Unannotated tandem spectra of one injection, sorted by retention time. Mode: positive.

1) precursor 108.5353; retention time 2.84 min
104.0139 [43] 95.0108 [100] 94.0102 [31] 86.0070 [61]
78.0003 [80]

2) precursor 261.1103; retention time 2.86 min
261.1125 [100] 259.1049 [10] 249.1729 [5] 242.2495 [9]
229.9172 [9] 223.0498 [17] 194.0038 [14] 183.0822 [8]
181.0914 [13] 167.0231 [9] 153.9701 [9] 136.9364 [8]

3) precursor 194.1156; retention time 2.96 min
194.1164 [100] 189.9923 [8] 186.0343 [8] 183.9959 [8]
177.0116 [5] 174.9490 [6] 170.9595 [7] 167.9541 [6]
156.9701 [8] 152.9698 [8] 152.0332 [6] 151.0961 [5]
135.0435 [37] 133.0867 [11] 121.1042 [9] 89.0565 [18]

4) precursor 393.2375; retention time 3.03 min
393.2402 [100] 375.8730 [6] 370.6983 [8] 359.9293 [6]
354.0731 [6] 336.9344 [6] 327.1905 [7] 313.2320 [6]
277.0868 [7] 261.1419 [8] 258.1685 [10] 231.1384 [11]
229.0018 [7] 178.9986 [8] 146.0465 [29] 118.0658 [6]
117.0560 [7] 91.0564 [9]

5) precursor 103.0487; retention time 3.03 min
100.0312 [9] 97.0276 [78] 88.0908 [10] 88.0219 [100]
79.0172 [55]

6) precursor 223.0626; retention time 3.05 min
223.0649 [100] 217.0114 [9] 215.0181 [8] 209.0091 [8]
207.0345 [14] 191.0071 [15] 188.0002 [7] 182.9467 [10]
180.9816 [12] 180.9487 [9] 179.9628 [8] 178.1087 [10]
167.0680 [7] 149.0132 [6] 139.0784 [12] 135.0375 [9]

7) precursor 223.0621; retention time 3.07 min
209.0084 [100] 208.9691 [19] 208.0334 [73] 207.0347 [19]
200.9657 [25] 198.9768 [35] 191.0028 [23] 182.9818 [26]
181.9410 [33] 170.9542 [15] 165.0807 [27] 159.9713 [14]
149.0237 [63] 116.9902 [29]

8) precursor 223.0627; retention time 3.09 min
223.0623 [100] 207.0342 [37] 190.9974 [25] 180.9870 [45]
159.0062 [30] 154.9624 [37] 152.0540 [42] 143.9955 [42]
131.0014 [46] 122.9680 [17] 118.0417 [24] 116.0032 [50]
93.0557 [24]

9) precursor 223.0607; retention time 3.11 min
223.0604 [100] 221.0453 [17] 206.9336 [19] 205.1908 [17]
200.9639 [27] 200.0356 [18] 198.0127 [16] 188.9709 [21]
180.9545 [27] 163.0733 [15] 162.9757 [16] 149.0234 [14]
141.9553 [21] 117.9769 [16] 94.0711 [12]

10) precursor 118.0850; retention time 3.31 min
118.0859 [100] 105.0795 [5] 104.0156 [12] 82.9789 [14]

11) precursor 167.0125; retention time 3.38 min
164.0576 [11] 162.0002 [11] 153.8908 [11] 151.0484 [5]
144.9902 [10] 144.0609 [8] 143.9839 [16] 126.9689 [15]
125.9864 [43] 124.0829 [10] 120.9835 [9] 120.0726 [12]
107.0428 [14] 102.9701 [21] 84.9591 [100]

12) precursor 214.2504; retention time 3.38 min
214.2496 [100] 212.1038 [10] 208.0424 [10] 203.9851 [14]
195.1475 [20] 192.0543 [11] 181.0104 [16] 167.9531 [25]
161.9985 [10] 149.9401 [15] 146.0116 [9] 134.9743 [12]
132.9343 [12] 131.9286 [9] 126.0330 [14] 112.9986 [11]
112.0271 [15] 104.9797 [12]

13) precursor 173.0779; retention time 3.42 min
173.0770 [100] 167.9735 [6] 157.0961 [6] 150.0114 [14]
149.9407 [14] 132.0031 [7] 82.0266 [7]

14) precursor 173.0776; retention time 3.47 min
173.0781 [100] 168.0212 [4] 150.0137 [6] 149.9399 [12]
149.0103 [5] 137.9781 [6] 132.0004 [3] 131.9715 [4]
131.0308 [13] 130.0569 [2] 119.9471 [3]

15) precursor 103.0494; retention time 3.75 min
103.0508 [7] 98.0230 [4] 97.0275 [41] 97.0059 [5]
88.1076 [4] 88.0233 [100] 79.0163 [49]

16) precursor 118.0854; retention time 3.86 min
118.0844 [100] 100.9894 [5] 98.0162 [11] 94.9424 [7]

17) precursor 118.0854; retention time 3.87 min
118.0842 [100] 115.5404 [10] 113.9494 [8] 105.5230 [8]
100.0749 [7]

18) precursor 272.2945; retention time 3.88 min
272.2938 [100] 270.7450 [8] 262.9149 [8] 242.9809 [5]
231.9553 [9] 231.1200 [7] 212.8296 [7] 172.9543 [13]
161.0656 [18] 151.1103 [8] 97.9889 [7]

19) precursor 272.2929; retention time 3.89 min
272.2931 [100] 267.9599 [8] 256.2598 [8] 256.0920 [7]
246.9821 [8] 232.9478 [9] 231.9567 [11] 229.0728 [15]
212.0136 [11] 149.0089 [12] 125.8293 [13] 84.0786 [15]
78.9459 [15]

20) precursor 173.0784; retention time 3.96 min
173.0781 [100] 170.0529 [3] 167.9571 [3] 153.0248 [6]
150.0101 [11] 149.9700 [5] 149.9397 [24] 145.0184 [4]
139.1584 [4] 132.0051 [4] 131.0270 [5] 119.0164 [7]
90.9020 [3]

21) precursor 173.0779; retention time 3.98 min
173.0790 [100] 169.9535 [6] 167.9520 [5] 150.0184 [9]
149.9398 [7] 148.9800 [6] 145.9889 [6] 132.8849 [6]
132.8448 [8] 132.0034 [15] 131.9274 [19] 130.0587 [5]
104.0062 [4] 96.0526 [10]

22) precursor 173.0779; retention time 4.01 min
173.0769 [100] 167.9572 [5] 151.9951 [7] 150.9398 [4]
150.0063 [13] 149.9405 [10] 140.0206 [3] 132.9286 [4]
132.0031 [8] 131.9303 [6] 131.0315 [5] 128.0484 [4]
122.0183 [7] 112.9904 [5]

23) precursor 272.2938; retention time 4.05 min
272.2952 [100] 269.9619 [6] 254.2856 [6] 253.1757 [7]
248.0173 [5] 240.9924 [8] 232.0076 [7] 230.8623 [8]
215.0920 [9] 208.0448 [15] 196.9991 [9] 192.1576 [6]
183.9503 [6] 176.9664 [6] 172.9168 [5] 170.9553 [8]
165.0426 [6]

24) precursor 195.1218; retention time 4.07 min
189.0435 [46] 184.9830 [25] 170.9826 [43] 170.9547 [34]
170.9357 [72] 169.0289 [46] 167.0701 [63] 154.9358 [18]
153.9470 [31] 149.0077 [40] 141.0236 [43] 135.0431 [100]
133.0901 [35] 125.9608 [32] 98.9861 [37] 89.0620 [31]

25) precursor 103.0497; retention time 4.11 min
103.0499 [7] 100.0325 [4] 97.0286 [28] 91.0257 [5]
88.0224 [100] 79.0173 [31]

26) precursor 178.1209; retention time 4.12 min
178.1227 [100] 149.0021 [8] 139.0951 [8] 137.8829 [5]
132.0042 [6] 130.9996 [9] 119.0460 [33] 118.9982 [4]

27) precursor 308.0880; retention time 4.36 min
303.1096 [7] 303.0782 [15] 291.2607 [8] 285.0736 [100]
275.1141 [6] 274.0932 [13] 273.9556 [7] 267.0574 [12]
250.0862 [6] 242.1013 [6] 233.0471 [6] 228.9918 [6]
227.0255 [5] 217.8883 [6] 203.0980 [6] 197.0654 [8]
162.9206 [6] 160.9642 [5]

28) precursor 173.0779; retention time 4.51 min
173.0775 [100] 168.9126 [3] 155.1082 [7] 151.0015 [3]
150.8987 [4] 150.0127 [11] 149.9402 [9] 148.9756 [6]
133.9277 [4] 132.0037 [4] 113.9454 [6] 82.0226 [4]

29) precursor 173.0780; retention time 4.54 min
173.0787 [100] 170.0016 [5] 168.9070 [4] 168.0017 [5]
167.9438 [6] 167.0154 [5] 155.0527 [4] 154.9460 [7]
150.0141 [12] 149.9407 [17] 133.9301 [5] 131.0280 [9]
120.9495 [6] 108.9126 [4] 88.0114 [5]

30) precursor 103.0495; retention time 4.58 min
103.0474 [11] 100.0346 [9] 97.0272 [81] 91.0051 [10]
89.0247 [9] 88.0229 [100] 84.9574 [11] 82.0201 [7]
80.0188 [9] 79.0178 [41]

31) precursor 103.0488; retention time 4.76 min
103.0494 [5] 100.0309 [8] 97.0280 [71] 88.0229 [100]
82.0228 [5] 79.0179 [19]

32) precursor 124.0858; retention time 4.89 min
124.0856 [100] 114.9641 [5] 108.9591 [7] 97.0270 [14]

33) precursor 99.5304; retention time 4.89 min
97.0108 [100] 96.0084 [46]

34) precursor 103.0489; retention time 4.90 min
103.0474 [5] 100.0331 [10] 97.0277 [39] 88.0220 [100]
87.9868 [4] 86.0177 [3] 80.0194 [4] 79.0168 [20]
77.0156 [3]

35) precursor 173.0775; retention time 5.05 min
173.0758 [100] 168.0245 [5] 167.9515 [4] 150.0102 [8]
149.9410 [24] 146.0235 [8] 136.1367 [5] 133.9871 [7]
132.8875 [4] 132.0005 [12] 131.9279 [23] 131.0257 [8]
121.9954 [8] 87.0435 [6] 76.9272 [5]

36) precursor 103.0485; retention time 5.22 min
103.0502 [4] 100.0312 [23] 97.0295 [35] 96.9967 [9]
88.0229 [100] 79.0173 [54]

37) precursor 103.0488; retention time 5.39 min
103.0477 [15] 99.8685 [5] 97.0269 [63] 93.0330 [7]
89.0198 [6] 88.9329 [3] 88.0228 [100] 79.0190 [39]

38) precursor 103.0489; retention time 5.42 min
103.0451 [4] 100.0305 [15] 98.0248 [4] 97.0279 [40]
88.0228 [100] 87.9869 [5] 79.0173 [38]

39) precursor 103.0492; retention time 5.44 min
100.0296 [7] 99.1263 [4] 97.0272 [88] 88.0231 [100]
79.0110 [5] 77.0158 [7]

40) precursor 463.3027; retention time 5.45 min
463.3012 [100] 426.8594 [6] 402.8116 [6] 400.8867 [10]
395.8496 [6] 388.9183 [8] 386.8317 [6] 377.0404 [6]
355.0740 [8] 345.8231 [6] 345.1863 [7] 337.2108 [7]
316.9929 [6] 288.2578 [7] 268.9824 [8] 186.0884 [7]
173.0216 [10] 99.9844 [8]

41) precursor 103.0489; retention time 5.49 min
103.0477 [10] 100.0305 [22] 97.0270 [53] 96.9999 [6]
95.9352 [2] 88.0240 [100] 84.9638 [5] 79.0175 [45]

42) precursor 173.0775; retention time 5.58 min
173.0771 [100] 155.9673 [3] 150.0173 [16] 149.9386 [16]
133.9663 [5] 131.9249 [7] 125.9547 [6] 115.0748 [9]

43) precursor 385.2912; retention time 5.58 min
385.2938 [100] 383.2666 [13] 383.0795 [10] 379.4057 [13]
368.1050 [16] 351.0703 [10] 331.9037 [14] 326.9143 [8]
324.3229 [8] 318.9283 [11] 317.1336 [9] 305.0241 [13]
176.9711 [9] 131.0013 [10] 121.1008 [11] 95.0168 [9]
82.9322 [10] 81.0711 [9]

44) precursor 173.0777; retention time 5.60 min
173.0789 [100] 167.9504 [8] 150.0180 [7] 148.9786 [7]
146.9826 [9] 131.9847 [14] 131.9247 [13] 130.0577 [7]
130.0034 [12] 126.9564 [6] 102.9705 [6] 76.9280 [4]

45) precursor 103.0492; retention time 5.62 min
103.0510 [8] 100.0542 [3] 100.0324 [4] 97.0270 [45]
91.8821 [2] 88.0223 [100] 87.8846 [6] 79.0178 [38]

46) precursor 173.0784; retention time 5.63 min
173.0771 [100] 162.0085 [9] 151.9383 [6] 150.0034 [24]
149.9592 [9] 149.9382 [15] 133.0729 [6] 132.0023 [18]
131.9283 [8] 88.0129 [8] 84.9591 [9]

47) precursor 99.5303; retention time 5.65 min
92.9457 [41] 90.9462 [100] 86.9976 [84]

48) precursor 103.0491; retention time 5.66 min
103.0489 [16] 100.0591 [9] 97.0280 [68] 88.0231 [100]
79.0176 [35] 75.0063 [6]

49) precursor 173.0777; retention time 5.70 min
173.0780 [100] 150.0131 [12] 149.9438 [9] 137.9634 [10]
131.9283 [11] 131.9085 [10]

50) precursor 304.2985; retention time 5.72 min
304.3008 [100] 296.9238 [6] 283.8870 [10] 283.0806 [6]
276.9843 [9] 265.9921 [7] 260.0000 [11] 254.9355 [6]
251.8744 [5] 240.9796 [9] 221.9691 [8] 211.0301 [8]
203.0099 [5] 190.1040 [4] 118.9631 [6] 115.0358 [7]
80.9492 [9] 80.0490 [8]

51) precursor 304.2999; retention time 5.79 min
304.2977 [100] 299.9258 [12] 281.9922 [7] 281.9353 [9]
258.8704 [8] 257.0175 [13] 254.0837 [7] 251.0600 [12]
250.8020 [10] 232.9274 [9] 207.0497 [11] 175.0369 [12]
174.9856 [10] 172.9816 [9] 147.9951 [8] 125.0319 [7]
121.0977 [9] 76.9249 [9]

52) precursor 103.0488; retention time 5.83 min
103.0508 [7] 98.9857 [4] 97.1169 [2] 97.0267 [48]
97.0102 [11] 96.1002 [6] 88.0225 [100] 87.0760 [3]
79.0176 [30]

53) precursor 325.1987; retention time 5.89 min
325.2002 [100] 309.8732 [7] 302.8959 [8] 286.9759 [7]
286.8470 [5] 264.9108 [6] 244.9869 [9] 232.9006 [6]
197.0417 [6] 193.0087 [12] 168.0360 [10] 167.0199 [7]
138.9398 [7] 133.0896 [8] 132.9878 [7]

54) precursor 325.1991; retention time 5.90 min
325.1988 [100] 307.2119 [4] 302.8963 [5] 289.9998 [5]
280.8495 [6] 279.9428 [5] 279.8423 [4] 275.1332 [4]
272.9940 [4] 266.1190 [4] 265.2686 [6] 234.9487 [6]
208.8535 [4] 188.0003 [7] 148.8714 [5] 85.0993 [6]
80.9456 [5] 77.0035 [4]

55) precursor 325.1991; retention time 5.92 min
325.1965 [100] 316.9396 [5] 314.8845 [6] 312.1408 [4]
309.2590 [4] 302.8960 [3] 283.0775 [6] 277.9476 [5]
266.0253 [3] 225.0611 [6] 224.9364 [3] 202.9936 [4]
186.2225 [5] 177.1120 [5] 177.0048 [4] 144.0654 [6]
118.9754 [3] 85.0986 [4]

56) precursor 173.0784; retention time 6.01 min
173.0789 [100] 161.0117 [3] 156.0642 [9] 153.9581 [8]
150.9670 [5] 150.0139 [8] 131.9339 [22] 131.0802 [5]
130.0533 [15] 122.0164 [6] 108.9138 [6]

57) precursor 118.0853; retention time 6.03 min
118.0841 [100] 97.0111 [15]

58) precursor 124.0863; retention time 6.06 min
124.0870 [100] 124.0361 [3] 123.0913 [17] 123.0420 [5]

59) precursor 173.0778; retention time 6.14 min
173.0767 [100] 166.9900 [5] 154.9644 [4] 153.9415 [5]
150.0142 [5] 149.9395 [12] 133.9267 [5] 132.0017 [6]
131.9284 [12] 130.9971 [6] 130.0588 [10] 90.9038 [4]

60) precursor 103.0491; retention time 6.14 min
103.0511 [49] 97.0276 [80] 88.0403 [13] 88.0218 [100]
84.9598 [12] 79.0194 [18]

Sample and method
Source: Mus musculus
Instrument: Bruker impact HD (Q-TOF)
Preparation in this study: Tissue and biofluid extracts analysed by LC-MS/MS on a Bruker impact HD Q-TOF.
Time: embryonic day 17.5
Project: Maternal and fetal metabolites during MIA (mouse) E17.5
